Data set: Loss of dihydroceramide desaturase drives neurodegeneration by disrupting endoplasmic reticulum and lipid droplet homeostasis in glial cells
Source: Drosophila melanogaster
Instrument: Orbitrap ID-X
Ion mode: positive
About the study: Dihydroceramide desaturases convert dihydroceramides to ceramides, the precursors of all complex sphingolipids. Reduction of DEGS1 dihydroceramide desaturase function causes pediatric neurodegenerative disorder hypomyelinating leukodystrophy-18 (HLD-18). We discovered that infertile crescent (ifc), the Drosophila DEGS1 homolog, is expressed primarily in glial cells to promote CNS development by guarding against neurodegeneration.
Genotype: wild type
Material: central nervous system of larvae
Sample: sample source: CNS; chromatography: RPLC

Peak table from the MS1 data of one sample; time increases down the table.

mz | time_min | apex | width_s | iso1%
223.064 | 10.68 | 6.5e4 | 6 | -
445.120 | 10.68 | 6.4e4 | 6 | 31
611.168 | 10.68 | 5.8e4 | 6 | 48
1036.771 | 10.70 | 2.9e5 | 6 | 57
253.239 | 10.73 | 4.8e4 | 12 | -
866.599 | 10.76 | 5.1e4 | 6 | 53
982.682 | 10.77 | 5.0e4 | 6 | -
506.393 | 10.79 | 6.8e4 | 5 | -
505.390 | 10.81 | 3.4e5 | 6 | 56
992.745 | 10.81 | 3.4e5 | 6 | 55
759.565 | 10.91 | 9.2e4 | 9 | 41
948.719 | 10.92 | 3.9e5 | 6 | 58
362.298 | 10.92 | 2.3e5 | 9 | 50
483.377 | 10.92 | 1.8e5 | 6 | 53
910.625 | 10.96 | 3.6e5 | 6 | 57
938.656 | 10.96 | 5.4e4 | 5 | 60
830.738 | 10.98 | 6.5e4 | 177 | -
822.572 | 11.03 | 5.2e4 | 6 | 49
458.420 | 11.07 | 7.3e4 | 7 | 30
786.479 | 11.07 | 5.3e4 | 8 | 60
744.432 | 11.07 | 5.2e4 | 8 | -
716.401 | 11.09 | 5.4e4 | 7 | 51
872.528 | 11.17 | 8.9e4 | 5 | 54
867.602 | 11.17 | 1.2e5 | 7 | -
866.599 | 11.19 | 2.4e5 | 6 | -
816.640 | 11.28 | 3.9e5 | 6 | 46
896.645 | 11.34 | 5.2e4 | 5 | 47
802.463 | 11.36 | 5.8e4 | 6 | 38
772.614 | 11.41 | 3.4e5 | 6 | 45
822.572 | 11.44 | 1.5e5 | 9 | 52
588.447 | 11.47 | 5.0e4 | 6 | 35
616.478 | 11.48 | 8.3e4 | 6 | 40
728.588 | 11.56 | 3.0e5 | 6 | 43
852.619 | 11.58 | 5.5e4 | 6 | 52
822.512 | 11.60 | 6.5e4 | 6 | 47
512.467 | 11.64 | 1.2e5 | 7 | -
638.809 | 11.64 | 1.1e5 | 205 | -
756.504 | 11.64 | 9.3e4 | 5 | 51
784.536 | 11.64 | 9.1e4 | 5 | 55
826.583 | 11.64 | 7.8e4 | 5 | 62
513.471 | 11.66 | 5.0e4 | 7 | -
978.666 | 11.68 | 2.7e5 | 6 | 72
950.635 | 11.68 | 3.8e5 | 5 | 65
596.223 | 11.68 | 1.2e5 | 6 | 45
519.139 | 11.68 | 7.4e4 | 5 | 42
836.754 | 11.68 | 5.1e4 | 175 | -
684.562 | 11.69 | 2.2e5 | 6 | 39
778.546 | 11.69 | 8.9e4 | 10 | 49
362.800 | 11.80 | 4.9e4 | 8 | -
362.298 | 11.83 | 9.8e4 | 8 | -
723.588 | 11.84 | 4.0e5 | 9 | 47
584.452 | 11.84 | 2.7e5 | 7 | 35
253.239 | 11.84 | 7.6e4 | 36 | -
606.469 | 11.85 | 5.4e4 | 7 | -
808.593 | 11.85 | 5.3e4 | 5 | 49
759.565 | 11.86 | 5.3e4 | 6 | 38
418.881 | 11.87 | 4.1e5 | 207 | -
616.827 | 11.87 | 1.9e5 | 192 | -
434.846 | 11.87 | 1.6e5 | 205 | -
632.792 | 11.87 | 1.1e5 | 179 | -
434.855 | 11.87 | 5.4e4 | 210 | -
682.773 | 11.87 | 4.8e4 | 191 | -
225.207 | 11.87 | 1.9e5 | 26 | 15
640.536 | 11.87 | 1.8e5 | 6 | 34
605.465 | 11.87 | 1.5e5 | 7 | -
530.348 | 11.87 | 1.3e5 | 10 | 30
654.774 | 11.88 | 8.4e4 | 189 | -
456.828 | 11.89 | 1.0e5 | 202 | -
676.756 | 11.89 | 6.5e4 | 193 | -
852.720 | 11.89 | 5.4e4 | 172 | -
304.888 | 11.89 | 6.3e4 | 215 | -
282.906 | 11.89 | 6.3e4 | 244 | -
950.635 | 11.89 | 6.0e4 | 5 | 61
978.666 | 11.90 | 1.5e5 | 4 | 64
277.927 | 11.90 | 5.7e4 | 215 | -
734.520 | 11.90 | 5.5e4 | 8 | 43
679.364 | 11.91 | 2.6e5 | 4 | 31
643.293 | 11.91 | 2.5e5 | 5 | 33
831.502 | 11.91 | 1.4e5 | 6 | 61
255.945 | 11.91 | 1.2e5 | 219 | -
850.535 | 11.91 | 7.6e4 | 6 | -
665.348 | 11.92 | 2.9e5 | 5 | -
571.472 | 11.92 | 1.3e5 | 6 | 41
876.560 | 11.92 | 7.9e4 | 6 | -
1328.718 | 11.92 | 7.2e4 | 5 | 89
664.353 | 11.92 | 6.0e4 | 5 | -
736.447 | 11.92 | 1.0e5 | 5 | -
845.511 | 11.93 | 4.8e4 | 5 | -
711.425 | 11.94 | 9.0e4 | 5 | -
1286.671 | 11.94 | 5.3e4 | 5 | 87
853.484 | 11.94 | 1.0e5 | 7 | 49
731.395 | 11.94 | 5.9e4 | 6 | 47
877.563 | 11.94 | 4.9e4 | 6 | 29
592.461 | 11.94 | 4.7e4 | 6 | 47
596.510 | 12.04 | 1.3e5 | 6 | 34
339.345 | 12.04 | 1.1e5 | 8 | 12
675.676 | 12.05 | 5.9e4 | 5 | 48
756.481 | 12.10 | 3.7e5 | 7 | 45
677.495 | 12.12 | 5.2e4 | 9 | -
676.491 | 12.15 | 1.4e5 | 8 | -
552.483 | 12.21 | 7.1e4 | 6 | 32
597.488 | 12.33 | 5.5e4 | 6 | 51
521.118 | 12.33 | 5.5e4 | 6 | 41
874.544 | 12.33 | 3.4e5 | 6 | 53
879.499 | 12.33 | 5.3e4 | 6 | -
857.517 | 12.34 | 5.9e4 | 6 | 57
566.442 | 12.34 | 4.8e4 | 6 | 49
538.145 | 12.35 | 6.1e4 | 6 | -
623.240 | 12.36 | 5.9e4 | 6 | 27
508.457 | 12.41 | 4.8e4 | 6 | -
760.512 | 12.51 | 4.9e4 | 6 | 44
804.479 | 12.52 | 9.4e4 | 5 | 46
702.507 | 12.60 | 1.8e5 | 8 | 47
676.491 | 12.60 | 5.5e4 | 8 | -
660.791 | 12.60 | 6.6e4 | 203 | -
824.528 | 12.63 | 2.5e5 | 7 | 46
807.502 | 12.63 | 6.8e4 | 8 | 52
732.223 | 12.63 | 6.1e4 | 6 | -
547.472 | 12.64 | 6.9e4 | 7 | 50
729.224 | 12.65 | 3.5e5 | 6 | 61
778.538 | 12.70 | 1.8e5 | 7 | 54
722.500 | 12.75 | 8.9e4 | 6 | 50
764.546 | 12.75 | 9.9e4 | 5 | 49
694.468 | 12.76 | 8.4e4 | 6 | 43
541.806 | 12.83 | 6.2e4 | 171 | -
732.481 | 12.83 | 1.9e5 | 6 | 40
547.823 | 12.84 | 5.0e4 | 133 | -
702.507 | 12.85 | 1.7e5 | 9 | 56
462.845 | 12.89 | 1.3e5 | 216 | -
264.899 | 12.89 | 6.5e4 | 177 | -
547.520 | 12.94 | 7.5e4 | 6 | -
440.863 | 12.98 | 2.6e5 | 218 | -
549.438 | 13.03 | 7.8e4 | 6 | -
1018.733 | 13.03 | 6.7e4 | 6 | -
1031.463 | 13.03 | 6.2e4 | 6 | 51
955.569 | 13.04 | 2.1e5 | 5 | 61
604.497 | 13.04 | 1.7e5 | 6 | 36
1004.718 | 13.04 | 1.2e5 | 6 | -
504.380 | 13.04 | 1.2e5 | 5 | 13
1053.445 | 13.04 | 5.1e4 | 6 | -
855.499 | 13.05 | 1.7e5 | 7 | 53
939.595 | 13.05 | 1.6e5 | 5 | 59
1019.737 | 13.05 | 5.2e4 | 5 | 31
503.377 | 13.05 | 4.0e5 | 6 | -
590.481 | 13.05 | 2.6e5 | 6 | 33
548.434 | 13.05 | 2.5e5 | 5 | -
833.517 | 13.05 | 2.1e5 | 6 | 49
573.488 | 13.05 | 1.8e5 | 6 | 50
961.651 | 13.05 | 1.8e5 | 5 | -
653.463 | 13.05 | 1.6e5 | 6 | 37
878.575 | 13.05 | 1.5e5 | 6 | 51
965.681 | 13.05 | 8.1e4 | 5 | -
1005.721 | 13.05 | 8.1e4 | 5 | -
937.649 | 13.05 | 6.6e4 | 6 | 23
877.481 | 13.05 | 5.9e4 | 7 | 59
957.574 | 13.05 | 5.3e4 | 5 | 32
503.887 | 13.06 | 3.2e5 | 8 | 24
1006.766 | 13.06 | 2.3e5 | 7 | 57
253.239 | 13.06 | 1.3e5 | 13 | -
613.470 | 13.07 | 1.2e5 | 6 | 35
504.389 | 13.08 | 2.0e5 | 8 | 38
225.207 | 13.08 | 1.8e5 | 18 | 16
829.427 | 13.08 | 6.9e4 | 6 | 40
675.445 | 13.08 | 5.0e4 | 6 | -
736.491 | 13.14 | 4.2e5 | 6 | 48
740.546 | 13.15 | 1.6e5 | 5 | 43
698.499 | 13.15 | 1.6e5 | 6 | 46
670.468 | 13.15 | 7.6e4 | 6 | 46
754.562 | 13.15 | 6.0e4 | 5 | 44
736.512 | 13.19 | 5.9e4 | 6 | 51
327.895 | 13.21 | 8.2e4 | 146 | -
780.478 | 13.22 | 6.1e4 | 6 | 57
670.525 | 13.23 | 5.1e4 | 5 | 49
376.313 | 13.27 | 1.7e5 | 8 | 50
787.596 | 13.30 | 1.7e5 | 8 | 47
573.488 | 13.31 | 3.9e5 | 6 | 37
833.517 | 13.31 | 3.6e5 | 6 | 49
752.623 | 13.31 | 2.5e5 | 8 | 30
877.481 | 13.31 | 1.1e5 | 6 | 53
1053.444 | 13.31 | 7.6e4 | 6 | 55
855.499 | 13.31 | 3.5e5 | 6 | 44
878.575 | 13.31 | 2.6e5 | 6 | 49
1031.463 | 13.31 | 1.0e5 | 6 | 58
1075.426 | 13.31 | 5.5e4 | 6 | -
708.512 | 13.35 | 7.7e4 | 7 | 49
750.558 | 13.36 | 1.1e5 | 8 | 56
764.574 | 13.36 | 6.0e4 | 8 | 64
696.483 | 13.43 | 7.6e4 | 6 | 55
776.520 | 13.43 | 2.7e5 | 7 | 47
724.515 | 13.43 | 2.1e5 | 5 | 52
780.577 | 13.43 | 5.7e4 | 5 | 52
766.561 | 13.44 | 1.3e5 | 6 | 65
952.483 | 13.44 | 9.5e4 | 7 | 54
974.465 | 13.44 | 6.9e4 | 6 | 54
996.447 | 13.45 | 4.8e4 | 6 | 40
758.497 | 13.50 | 4.1e5 | 7 | 47
780.478 | 13.50 | 6.1e4 | 6 | 55
496.472 | 13.53 | 7.4e4 | 7 | -
1080.463 | 13.53 | 6.9e4 | 6 | -
1058.482 | 13.54 | 7.5e4 | 5 | -
